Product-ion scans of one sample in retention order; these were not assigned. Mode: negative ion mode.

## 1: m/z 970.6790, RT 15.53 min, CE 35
very strong [> 70 %] at m/z 718.7591, 824.7226.
medium [10–30 %] at m/z 251.1906, 398.7723, 402.9184, 402.9734, 496.9449, 648.4667.

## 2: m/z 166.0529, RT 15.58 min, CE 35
very strong [> 70 %] at m/z 166.0532.
strong [30–70 %] at m/z 79.9559.
weak [≤ 10 %] at m/z 80.9637.

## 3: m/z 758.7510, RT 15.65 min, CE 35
very strong [> 70 %] at m/z 506.8298, 612.7939.
medium [10–30 %] at m/z 56.9655, 65.9128, 82.0801, 148.8386, 239.9617, 697.0619.

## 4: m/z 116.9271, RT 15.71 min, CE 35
very strong [> 70 %] at m/z 116.9272.
medium [10–30 %] at m/z 60.9917, 73.0281, 99.9245.
weak [≤ 10 %] at m/z 72.9684, 95.9843, 99.0073.

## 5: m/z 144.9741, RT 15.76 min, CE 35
very strong [> 70 %] at m/z 56.9944.
medium [10–30 %] at m/z 60.9918, 80.0103, 100.9843.
weak [≤ 10 %] at m/z 62.0733, 68.9944, 83.0489, 99.0413, 101.0595.

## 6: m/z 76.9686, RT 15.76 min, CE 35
very strong [> 70 %] at m/z 76.9686.
weak [≤ 10 %] at m/z 58.9706, 59.9659.

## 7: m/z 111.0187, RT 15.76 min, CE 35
very strong [> 70 %] at m/z 111.0187.
medium [10–30 %] at m/z 73.0062, 76.0868, 98.1019.

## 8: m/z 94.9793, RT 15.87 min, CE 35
very strong [> 70 %] at m/z 76.9687.
strong [30–70 %] at m/z 94.9793.

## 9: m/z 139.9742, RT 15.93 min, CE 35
very strong [> 70 %] at m/z 95.9845.
strong [30–70 %] at m/z 60.9918.
medium [10–30 %] at m/z 50.1136, 53.9977, 63.7174, 71.3751, 74.4222, 88.4181, 106.7685, 111.6992.

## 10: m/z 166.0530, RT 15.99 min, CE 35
very strong [> 70 %] at m/z 166.0532.
strong [30–70 %] at m/z 79.9560.
weak [≤ 10 %] at m/z 80.9638.

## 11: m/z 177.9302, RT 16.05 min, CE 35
very strong [> 70 %] at m/z 79.9559, 111.1516, 113.0199.
strong [30–70 %] at m/z 103.9478.

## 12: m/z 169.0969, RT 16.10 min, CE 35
very strong [> 70 %] at m/z 169.0972.
medium [10–30 %] at m/z 125.0956.
weak [≤ 10 %] at m/z 71.0124, 111.9813.

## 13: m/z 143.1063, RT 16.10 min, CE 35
very strong [> 70 %] at m/z 143.1064.
weak [≤ 10 %] at m/z 99.0440.

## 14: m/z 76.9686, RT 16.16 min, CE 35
very strong [> 70 %] at m/z 76.9686.
weak [≤ 10 %] at m/z 58.9704, 59.9658.

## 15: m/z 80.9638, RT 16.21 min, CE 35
very strong [> 70 %] at m/z 80.9638.
weak [≤ 10 %] at m/z 73.8105.

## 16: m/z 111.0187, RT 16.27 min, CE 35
very strong [> 70 %] at m/z 111.0185.
medium [10–30 %] at m/z 52.0543, 75.1080.

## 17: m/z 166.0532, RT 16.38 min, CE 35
very strong [> 70 %] at m/z 166.0530.
strong [30–70 %] at m/z 79.9559.
weak [≤ 10 %] at m/z 80.9637.

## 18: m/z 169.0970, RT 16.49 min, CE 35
very strong [> 70 %] at m/z 169.0972.
weak [≤ 10 %] at m/z 68.0129, 71.0125, 125.0959, 140.0706.

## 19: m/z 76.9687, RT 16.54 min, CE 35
very strong [> 70 %] at m/z 76.9686.
weak [≤ 10 %] at m/z 58.9706, 59.9658.

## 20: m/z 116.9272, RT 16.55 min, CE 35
very strong [> 70 %] at m/z 116.9272.
medium [10–30 %] at m/z 73.0281, 99.9244.
weak [≤ 10 %] at m/z 60.9918, 61.0327, 72.9684, 89.1181, 91.9577, 95.9843, 99.0077.

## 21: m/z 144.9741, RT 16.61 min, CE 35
very strong [> 70 %] at m/z 56.9945.
medium [10–30 %] at m/z 60.9918, 80.0105, 83.0487, 100.9843, 101.0594.
weak [≤ 10 %] at m/z 99.0413, 99.0803.

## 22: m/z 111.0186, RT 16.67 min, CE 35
very strong [> 70 %] at m/z 111.0186.
medium [10–30 %] at m/z 52.2922, 61.4945, 63.5391, 69.4960, 102.2520.

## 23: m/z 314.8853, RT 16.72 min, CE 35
very strong [> 70 %] at m/z 296.8748, 314.8851.
medium [10–30 %] at m/z 274.8929.
weak [≤ 10 %] at m/z 50.0734.

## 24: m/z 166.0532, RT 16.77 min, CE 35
very strong [> 70 %] at m/z 166.0532.
strong [30–70 %] at m/z 79.9559.
weak [≤ 10 %] at m/z 80.9639.

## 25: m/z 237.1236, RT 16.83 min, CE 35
very strong [> 70 %] at m/z 237.1239.
medium [10–30 %] at m/z 193.1333.
weak [≤ 10 %] at m/z 64.9008.

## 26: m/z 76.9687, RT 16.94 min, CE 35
very strong [> 70 %] at m/z 76.9686.
weak [≤ 10 %] at m/z 58.9706, 59.9659.

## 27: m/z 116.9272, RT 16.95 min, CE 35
very strong [> 70 %] at m/z 116.9271.
medium [10–30 %] at m/z 73.0281, 99.9244.
weak [≤ 10 %] at m/z 57.9892, 60.9917, 72.9685, 95.9848, 99.0075.

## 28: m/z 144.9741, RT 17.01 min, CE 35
very strong [> 70 %] at m/z 56.9944.
medium [10–30 %] at m/z 60.9916, 80.0102, 83.0487, 100.9844, 101.0593.
weak [≤ 10 %] at m/z 71.0488.

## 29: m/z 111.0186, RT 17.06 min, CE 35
very strong [> 70 %] at m/z 111.0185.
medium [10–30 %] at m/z 50.9241, 58.9565, 61.0722, 80.0652, 81.0334.

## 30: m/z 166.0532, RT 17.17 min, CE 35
very strong [> 70 %] at m/z 166.0531.
strong [30–70 %] at m/z 79.9560.
weak [≤ 10 %] at m/z 80.9637.

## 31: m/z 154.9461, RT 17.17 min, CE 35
very strong [> 70 %] at m/z 154.9459.
weak [≤ 10 %] at m/z 76.9686, 127.0371, 136.9350, 137.1329.

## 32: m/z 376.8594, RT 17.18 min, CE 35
very strong [> 70 %] at m/z 376.8607.
medium [10–30 %] at m/z 166.0525, 336.8681, 346.7245.

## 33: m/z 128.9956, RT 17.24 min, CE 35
very strong [> 70 %] at m/z 128.9956.
strong [30–70 %] at m/z 58.9925, 68.9943.
medium [10–30 %] at m/z 85.0278.
weak [≤ 10 %] at m/z 57.8892, 85.0643.

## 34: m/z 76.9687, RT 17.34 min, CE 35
very strong [> 70 %] at m/z 76.9687.
weak [≤ 10 %] at m/z 58.9705, 59.9659.

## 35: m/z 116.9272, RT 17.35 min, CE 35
very strong [> 70 %] at m/z 116.9272.
medium [10–30 %] at m/z 73.0282, 99.9245.
weak [≤ 10 %] at m/z 59.0124, 60.9917, 61.0933, 71.0392, 72.9683, 99.0078.

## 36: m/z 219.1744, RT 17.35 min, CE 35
very strong [> 70 %] at m/z 219.1745.
weak [≤ 10 %] at m/z 88.9738, 205.8204.

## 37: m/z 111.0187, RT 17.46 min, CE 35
very strong [> 70 %] at m/z 111.0187.
medium [10–30 %] at m/z 54.4357, 54.8435, 56.3182, 60.8075, 74.3928, 77.3367, 104.9759.

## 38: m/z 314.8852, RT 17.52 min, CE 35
very strong [> 70 %] at m/z 296.8746, 314.8855.
medium [10–30 %] at m/z 274.8923.
weak [≤ 10 %] at m/z 63.0728, 77.0461, 95.9247, 146.8964, 296.9273, 300.8510.

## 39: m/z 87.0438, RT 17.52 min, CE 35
very strong [> 70 %] at m/z 87.0438.
weak [≤ 10 %] at m/z 69.0794, 71.3141, 77.2620.

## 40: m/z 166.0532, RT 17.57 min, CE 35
very strong [> 70 %] at m/z 166.0531.
strong [30–70 %] at m/z 79.9559.
weak [≤ 10 %] at m/z 80.9637.

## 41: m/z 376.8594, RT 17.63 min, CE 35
very strong [> 70 %] at m/z 376.8602.
medium [10–30 %] at m/z 150.1510, 159.0234, 166.0530, 336.8650, 354.8784, 358.8452.
weak [≤ 10 %] at m/z 64.0758, 69.9101.

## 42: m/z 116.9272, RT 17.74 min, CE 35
very strong [> 70 %] at m/z 116.9272.
medium [10–30 %] at m/z 99.9245.
weak [≤ 10 %] at m/z 60.9917, 73.0281.

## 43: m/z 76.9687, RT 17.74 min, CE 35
very strong [> 70 %] at m/z 76.9687.
weak [≤ 10 %] at m/z 58.9704, 59.9659.

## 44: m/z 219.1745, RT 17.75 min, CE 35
very strong [> 70 %] at m/z 219.1746.
weak [≤ 10 %] at m/z 79.0006, 95.0117.

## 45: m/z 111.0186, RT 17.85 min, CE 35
very strong [> 70 %] at m/z 111.0185.
medium [10–30 %] at m/z 83.0130.

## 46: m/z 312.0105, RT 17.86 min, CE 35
very strong [> 70 %] at m/z 166.0532.
weak [≤ 10 %] at m/z 55.8290, 56.3423, 69.8733, 72.8155, 79.9558, 85.3163, 91.1850, 116.2907, 131.4927, 177.4550, 183.9111, 211.4256.

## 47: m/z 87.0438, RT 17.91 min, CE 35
very strong [> 70 %] at m/z 51.2517, 54.2532, 60.6998, 61.9156, 63.3749, 67.4542, 70.6430, 75.9085.

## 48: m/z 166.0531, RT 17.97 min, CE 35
very strong [> 70 %] at m/z 166.0531.
strong [30–70 %] at m/z 79.9559.
weak [≤ 10 %] at m/z 80.9637.

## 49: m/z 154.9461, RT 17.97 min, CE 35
very strong [> 70 %] at m/z 154.9459.
weak [≤ 10 %] at m/z 76.9685, 136.9478.

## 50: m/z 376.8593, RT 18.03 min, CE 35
very strong [> 70 %] at m/z 376.8599.
strong [30–70 %] at m/z 336.8680.
medium [10–30 %] at m/z 79.9558, 85.8852, 109.0392, 166.0528, 235.0671, 358.8482.
weak [≤ 10 %] at m/z 59.0473.

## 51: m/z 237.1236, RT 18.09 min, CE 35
very strong [> 70 %] at m/z 237.1239.
medium [10–30 %] at m/z 193.1334.
weak [≤ 10 %] at m/z 97.9732, 166.0531, 214.8561.

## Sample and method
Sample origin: Mus musculus
Mass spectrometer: Thermo Q Exactive Orbitrap
Study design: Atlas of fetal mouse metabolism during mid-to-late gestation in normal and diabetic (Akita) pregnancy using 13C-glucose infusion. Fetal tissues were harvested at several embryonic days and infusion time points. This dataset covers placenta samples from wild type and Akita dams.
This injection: method: HILIC, polarity switching, 13C-glucose tracing; material: placenta; genotype: wild type; chromatography: HILIC; SeQuant ZIC-HILIC (150 x 2.1mm,5um)
Title: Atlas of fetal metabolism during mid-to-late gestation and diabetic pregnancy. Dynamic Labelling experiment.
